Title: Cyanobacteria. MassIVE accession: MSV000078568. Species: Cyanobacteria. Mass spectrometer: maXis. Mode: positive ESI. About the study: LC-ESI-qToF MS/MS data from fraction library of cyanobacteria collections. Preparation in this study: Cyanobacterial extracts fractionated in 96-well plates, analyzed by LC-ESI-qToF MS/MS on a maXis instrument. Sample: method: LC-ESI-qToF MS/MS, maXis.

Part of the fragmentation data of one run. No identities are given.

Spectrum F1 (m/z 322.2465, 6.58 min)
320.2215, Intensität 0.427 | 303.2534, Intensität 0.809 | 302.1462, Intensität 0.309 | 285.2386, Intensität 0.393 | 285.1686, Intensität 0.309 | 211.2040, Intensität 0.275 | 190.8194, Intensität 0.303 | 130.9977, Intensität 1.000 | 112.9871, Intensität 0.287 | 90.0559, Intensität 0.309

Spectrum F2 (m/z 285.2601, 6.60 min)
264.1585, Intensität 0.527 | 229.2095, Intensität 0.536 | 221.1345, Intensität 0.473 | 213.1864, Intensität 0.473 | 211.2044, Intensität 1.000 | 157.1029, Intensität 0.409 | 153.1343, Intensität 0.418 | 143.0836, Intensität 0.445 | 117.0856, Intensität 0.427 | 109.0967, Intensität 0.745

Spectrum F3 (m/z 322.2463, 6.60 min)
303.2504, Intensität 0.504 | 286.1740, Intensität 0.391 | 285.2398, Intensität 1.000 | 275.0602, Intensität 0.391 | 267.1637, Intensität 0.647 | 217.1254, Intensität 0.933 | 211.2027, Intensität 0.865 | 210.0912, Intensität 0.391 | 169.0673, Intensität 0.368 | 130.9989, Intensität 0.511

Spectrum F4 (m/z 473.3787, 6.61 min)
471.2669, Intensität 0.164 | 326.2516, Intensität 0.139 | 325.2367, Intensität 0.159 | 322.7231, Intensität 0.755 | 322.2260, Intensität 1.000 | 285.2805, Intensität 0.150 | 267.1629, Intensität 0.141 | 223.0427, Intensität 0.171 | 217.1265, Intensität 0.194 | 112.0243, Intensität 0.240

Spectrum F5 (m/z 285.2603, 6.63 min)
268.3006, Intensität 0.536 | 265.1822, Intensität 0.504 | 237.1655, Intensität 0.582 | 229.2153, Intensität 1.000 | 211.2037, Intensität 0.516 | 197.1285, Intensität 0.425 | 193.1389, Intensität 0.392 | 123.1141, Intensität 0.523 | 111.1143, Intensität 0.543 | 95.0830, Intensität 0.432

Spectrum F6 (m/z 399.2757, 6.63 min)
325.2327, Intensität 0.774 | 322.2248, Intensität 0.347 | 285.2141, Intensität 0.335 | 284.2066, Intensität 1.000 | 282.8757, Intensität 0.329 | 272.1536, Intensität 0.341 | 223.1371, Intensität 0.347 | 212.1581, Intensität 0.341 | 197.1398, Intensität 0.329 | 169.0987, Intensität 0.341

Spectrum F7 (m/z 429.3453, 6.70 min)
409.3449, Intensität 1.000 | 366.2938, Intensität 0.644 | 357.1862, Intensität 0.690 | 341.1974, Intensität 0.736 | 283.1570, Intensität 0.747 | 267.1389, Intensität 0.885 | 253.1958, Intensität 0.667 | 233.1108, Intensität 0.644 | 229.1560, Intensität 0.690 | 226.9513, Intensität 0.839

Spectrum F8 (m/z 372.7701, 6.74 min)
371.1645, Intensität 0.646 | 335.1904, Intensität 0.479 | 321.1323, Intensität 0.583 | 317.1855, Intensität 1.000 | 312.0912, Intensität 0.667 | 258.9803, Intensität 0.552 | 252.1303, Intensität 0.521 | 219.2187, Intensität 0.500 | 179.1650, Intensität 0.531 | 138.0838, Intensität 0.479

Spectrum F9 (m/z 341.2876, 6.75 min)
281.2781, Intensität 0.464 | 271.2975, Intensität 0.416 | 252.9079, Intensität 0.424 | 249.2192, Intensität 0.488 | 239.1764, Intensität 0.688 | 237.1642, Intensität 1.000 | 235.1118, Intensität 0.560 | 159.1154, Intensität 0.408 | 137.1287, Intensität 0.400 | 115.0125, Intensität 0.432

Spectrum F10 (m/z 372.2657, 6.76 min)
329.6874, Intensität 0.368 | 321.1746, Intensität 0.360 | 317.1832, Intensität 1.000 | 270.3117, Intensität 0.434 | 214.9195, Intensität 0.375 | 198.1864, Intensität 0.353 | 169.1040, Intensität 0.456 | 164.1482, Intensität 0.368 | 163.0891, Intensität 0.441 | 138.0859, Intensität 0.551

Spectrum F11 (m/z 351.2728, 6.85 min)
349.2419, Intensität 0.084 | 349.1799, Intensität 1.000 | 309.2108, Intensität 0.085 | 277.1345, Intensität 0.079 | 261.2181, Intensität 0.108 | 243.2128, Intensität 0.103 | 239.1421, Intensität 0.081 | 215.1882, Intensität 0.094 | 171.0404, Intensität 0.082 | 168.8169, Intensität 0.087

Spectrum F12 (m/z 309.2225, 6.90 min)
307.1746, Intensität 0.861 | 305.1568, Intensität 0.833 | 279.1488, Intensität 0.861 | 248.9006, Intensität 0.944 | 222.1273, Intensität 0.778 | 211.0936, Intensität 1.000 | 172.0932, Intensität 0.778 | 143.0671, Intensität 0.764 | 132.0832, Intensität 0.750 | 125.0962, Intensität 0.736

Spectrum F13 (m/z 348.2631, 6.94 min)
329.2685, Intensität 0.554 | 311.2583, Intensität 0.846 | 294.1768, Intensität 1.000 | 293.1779, Intensität 0.815 | 271.3168, Intensität 0.423 | 237.2200, Intensität 0.815 | 232.1423, Intensität 0.438 | 223.1013, Intensität 0.415 | 197.0614, Intensität 0.431 | 130.9973, Intensität 0.700

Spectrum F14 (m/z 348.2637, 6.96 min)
346.1613, Intensität 0.312 | 329.2737, Intensität 0.301 | 311.2606, Intensität 0.367 | 311.1904, Intensität 0.463 | 309.2050, Intensität 0.412 | 293.1779, Intensität 1.000 | 237.2206, Intensität 0.695 | 223.0433, Intensität 0.323 | 219.2103, Intensität 0.272 | 131.0023, Intensität 0.268

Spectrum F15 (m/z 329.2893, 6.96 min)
312.2597, Intensität 0.146 | 311.2570, Intensität 0.615 | 255.2303, Intensität 0.277 | 238.2252, Intensität 0.183 | 237.2201, Intensität 1.000 | 219.2090, Intensität 0.385 | 137.1311, Intensität 0.119 | 135.1146, Intensität 0.189 | 123.1164, Intensität 0.112 | 121.0999, Intensität 0.104

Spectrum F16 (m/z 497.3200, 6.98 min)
495.5710, Intensität 0.278 | 494.5702, Intensität 0.230 | 385.2314, Intensität 0.305 | 384.2263, Intensität 0.336 | 383.2189, Intensität 1.000 | 366.2108, Intensität 0.417 | 355.1856, Intensität 0.393 | 337.1756, Intensität 0.374 | 284.2099, Intensität 0.472 | 255.1684, Intensität 0.176

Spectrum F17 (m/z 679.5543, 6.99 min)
677.3922, Intensität 0.067 | 634.1670, Intensität 0.040 | 512.3569, Intensität 0.042 | 353.2511, Intensität 0.068 | 352.2539, Intensität 0.245 | 351.2499, Intensität 1.000 | 351.1766, Intensität 0.054 | 349.1788, Intensität 0.227 | 334.3112, Intensität 0.040 | 223.1939, Intensität 0.047

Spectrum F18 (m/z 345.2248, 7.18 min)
343.1924, Intensität 0.662 | 301.1339, Intensität 0.715 | 295.0586, Intensität 0.675 | 290.1458, Intensität 0.675 | 249.1773, Intensität 0.675 | 240.2347, Intensität 0.754 | 225.1785, Intensität 0.637 | 217.0987, Intensität 0.754 | 186.1120, Intensität 0.662 | 138.0916, Intensität 1.000

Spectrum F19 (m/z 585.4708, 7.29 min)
583.3499, Intensität 0.089 | 583.2180, Intensität 0.079 | 399.2584, Intensität 0.128 | 398.7591, Intensität 0.241 | 398.2565, Intensität 1.000 | 344.1939, Intensität 0.158 | 343.1952, Intensität 0.143 | 333.1553, Intensität 0.082 | 209.1204, Intensität 0.310 | 131.0039, Intensität 0.138

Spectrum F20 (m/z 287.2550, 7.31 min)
269.8671, Intensität 0.628 | 269.2253, Intensität 1.000 | 243.2068, Intensität 0.962 | 209.1163, Intensität 0.705 | 203.2168, Intensität 0.628 | 203.1786, Intensität 0.821 | 199.1525, Intensität 0.693 | 185.1314, Intensität 0.693 | 175.1433, Intensität 0.641 | 161.1001, Intensität 0.718

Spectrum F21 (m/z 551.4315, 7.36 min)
376.2539, Intensität 0.082 | 375.2596, Intensität 0.276 | 374.7569, Intensität 0.543 | 374.2555, Intensität 1.000 | 337.2077, Intensität 0.087 | 320.1996, Intensität 0.091 | 319.1955, Intensität 0.340 | 263.2399, Intensität 0.071 | 243.1397, Intensität 0.095 | 197.1172, Intensität 0.226

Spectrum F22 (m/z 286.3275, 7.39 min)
284.3243, Intensität 1.000 | 269.2282, Intensität 0.681 | 260.9214, Intensität 0.652 | 246.0205, Intensität 0.797 | 209.1235, Intensität 0.522 | 193.9088, Intensität 0.623 | 176.9868, Intensität 0.855 | 172.0935, Intensität 0.507 | 140.0740, Intensität 0.638 | 137.0215, Intensität 0.826

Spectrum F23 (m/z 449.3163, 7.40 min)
447.3046, Intensität 1.000 | 431.1708, Intensität 0.438 | 411.7838, Intensität 0.355 | 403.2820, Intensität 0.379 | 403.2346, Intensität 0.343 | 379.2681, Intensität 0.686 | 378.2712, Intensität 0.923 | 307.2703, Intensität 0.361 | 121.0992, Intensität 0.562 | 105.0743, Intensität 0.332

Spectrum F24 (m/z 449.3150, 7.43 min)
447.3034, Intensität 1.000 | 415.3262, Intensität 0.488 | 403.2501, Intensität 0.381 | 379.2727, Intensität 0.518 | 378.2612, Intensität 0.423 | 349.2369, Intensität 0.571 | 346.2158, Intensität 0.357 | 198.1382, Intensität 0.339 | 147.1160, Intensität 0.327 | 97.0269, Intensität 0.333

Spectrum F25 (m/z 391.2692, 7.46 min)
389.2650, Intensität 0.357 | 389.2361, Intensität 0.295 | 389.1782, Intensität 0.285 | 380.9235, Intensität 0.275 | 374.3008, Intensität 0.879 | 322.1810, Intensität 0.319 | 263.1768, Intensität 0.314 | 262.1784, Intensität 1.000 | 221.1737, Intensität 0.444 | 195.1213, Intensität 0.333

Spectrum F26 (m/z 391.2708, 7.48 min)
389.2668, Intensität 0.145 | 325.8712, Intensität 0.129 | 276.2502, Intensität 0.130 | 263.1759, Intensität 0.289 | 262.1749, Intensität 1.000 | 250.1798, Intensität 0.139 | 245.8331, Intensität 0.143 | 241.0694, Intensität 0.125 | 221.1763, Intensität 0.135 | 137.0964, Intensität 0.126

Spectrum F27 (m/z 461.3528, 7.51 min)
459.2677, Intensität 1.000 | 407.2221, Intensität 0.585 | 405.2574, Intensität 0.939 | 399.2436, Intensität 0.659 | 378.2638, Intensität 0.561 | 375.2149, Intensität 0.792 | 352.2985, Intensität 0.585 | 155.0603, Intensität 0.622 | 143.0864, Intensität 0.597 | 112.0500, Intensität 0.597

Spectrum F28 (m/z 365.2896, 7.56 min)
363.2899, Intensität 0.341 | 363.2480, Intensität 0.425 | 362.2024, Intensität 0.313 | 348.2802, Intensität 0.397 | 348.2408, Intensität 1.000 | 342.7553, Intensität 0.307 | 317.1752, Intensität 0.408 | 286.3108, Intensität 0.727 | 285.0588, Intensität 0.313 | 130.1187, Intensität 0.324

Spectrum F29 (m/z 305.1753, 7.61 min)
277.1275, Intensität 0.747 | 255.1473, Intensität 0.675 | 243.1732, Intensität 0.711 | 235.1391, Intensität 0.687 | 219.2093, Intensität 0.699 | 178.1324, Intensität 0.627 | 163.1424, Intensität 0.591 | 159.1128, Intensität 1.000 | 125.1364, Intensität 0.591 | 117.0728, Intensität 0.627

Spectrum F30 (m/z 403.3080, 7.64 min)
401.3220, Intensität 0.443 | 401.2630, Intensität 1.000 | 400.3143, Intensität 0.388 | 384.1458, Intensität 0.333 | 375.1859, Intensität 0.306 | 363.1979, Intensität 0.306 | 317.1699, Intensität 0.301 | 302.2439, Intensität 0.421 | 295.1335, Intensität 0.317 | 135.1173, Intensität 0.306
